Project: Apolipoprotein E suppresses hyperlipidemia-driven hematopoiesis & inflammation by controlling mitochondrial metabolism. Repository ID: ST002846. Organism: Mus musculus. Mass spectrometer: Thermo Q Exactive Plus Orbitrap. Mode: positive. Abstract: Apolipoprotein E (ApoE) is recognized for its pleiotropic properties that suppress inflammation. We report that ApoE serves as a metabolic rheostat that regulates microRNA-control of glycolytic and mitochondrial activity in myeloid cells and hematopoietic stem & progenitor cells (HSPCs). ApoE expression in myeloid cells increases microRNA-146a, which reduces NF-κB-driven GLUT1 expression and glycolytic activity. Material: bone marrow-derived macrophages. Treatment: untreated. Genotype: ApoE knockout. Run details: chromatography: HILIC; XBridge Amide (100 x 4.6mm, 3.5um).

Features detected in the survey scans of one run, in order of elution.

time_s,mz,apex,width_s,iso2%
627,350.972,7.0e5,26,-
627,378.069,6.4e5,18,-
627,530.146,4.5e5,10,-
627,792.012,3.1e5,8,-
628,602.557,7.9e5,11,-
628,221.019,5.2e5,10,-
628,207.159,2.6e5,20,-
630,640.033,9.9e5,11,-
630,854.111,8.3e5,11,-
630,207.207,7.3e5,10,-
630,766.560,6.9e5,10,-
630,684.558,6.5e5,11,-
630,432.965,5.8e5,114,-
630,681.536,5.4e5,16,-
630,232.067,5.3e5,11,-
630,561.555,5.2e5,13,-
630,449.645,5.2e5,11,-
630,187.012,4.7e5,42,-
630,701.199,4.4e5,7,-
630,848.564,4.1e5,10,-
630,558.031,3.9e5,10,-
630,441.094,3.3e5,7,-
630,721.518,2.7e5,13,-
630,669.009,2.7e5,8,-
632,643.559,9.9e5,8,-
632,804.038,6.1e5,11,-
632,725.560,6.0e5,15,-
632,520.554,5.9e5,7,-
632,612.149,3.8e5,8,-
632,845.541,3.7e5,8,-
632,302.074,3.7e5,11,-
632,224.185,3.1e5,34,-
633,432.979,9.7e5,100,-
633,807.563,3.8e5,11,-
635,676.996,1.0e6,8,-
635,758.999,8.4e5,8,-
635,146.117,7.9e5,11,-
635,841.001,5.2e5,8,-
635,280.998,4.7e5,7,-
635,177.013,4.2e5,7,-
635,708.988,4.0e5,44,-
635,719.005,3.4e5,11,-
635,598.990,2.6e5,20,-
635,101.071,2.3e5,42,-
635,434.985,2.2e5,10,-
635,146.081,2.1e5,21,-
635,123.003,2.0e5,16,-
637,150.014,1.1e6,15,-
637,245.001,1.1e6,8,-
637,105.039,6.9e5,7,-
637,204.024,4.5e5,8,-
637,813.996,3.3e5,13,-
637,637.003,2.9e5,10,-
637,573.992,2.1e5,28,-
638,478.026,5.1e5,11,-
638,105.004,4.8e5,26,-
638,299.009,2.7e5,11,-
638,872.993,2.4e5,26,-
640,314.020,1.0e6,13,-
640,232.016,7.8e5,13,-
640,396.023,7.0e5,13,-
640,560.028,4.4e5,11,-
640,831.491,4.2e5,44,-
640,544.983,4.0e5,29,-
640,626.986,3.7e5,11,-
640,64.002,1.4e5,20,-
641,186.900,2.6e5,13,-
643,188.192,4.0e5,13,-
643,266.955,3.6e5,18,-
643,271.065,3.6e5,18,-
643,872.492,3.2e5,38,-
643,185.809,3.1e5,18,-
643,160.133,3.1e5,11,-
643,851.001,2.2e5,15,-
643,64.255,2.1e5,16,-
643,63.778,1.5e5,8,-
645,871.992,7.5e5,38,-
645,93.668,7.0e5,52,-
645,269.026,5.3e5,29,-
645,93.666,4.1e5,109,-
645,229.141,4.0e5,49,-
645,84.668,2.2e5,34,-
645,106.972,2.2e5,16,-
646,104.980,3.9e5,15,-
648,803.019,1.0e6,52,-
648,749.489,6.4e5,28,-
648,762.517,3.1e5,24,-
648,228.983,3.1e5,88,-
650,515.047,8.5e5,49,-
650,670.041,7.1e5,13,-
650,588.038,7.1e5,13,-
650,885.019,6.0e5,26,-
650,866.978,5.8e5,39,-
650,600.018,5.5e5,36,-
650,679.071,4.9e5,104,-
651,65.013,1.0e6,113,-
651,216.063,8.3e5,11,-
651,752.042,6.0e5,10,-
651,585.984,3.7e5,33,-
651,64.035,3.4e5,36,-
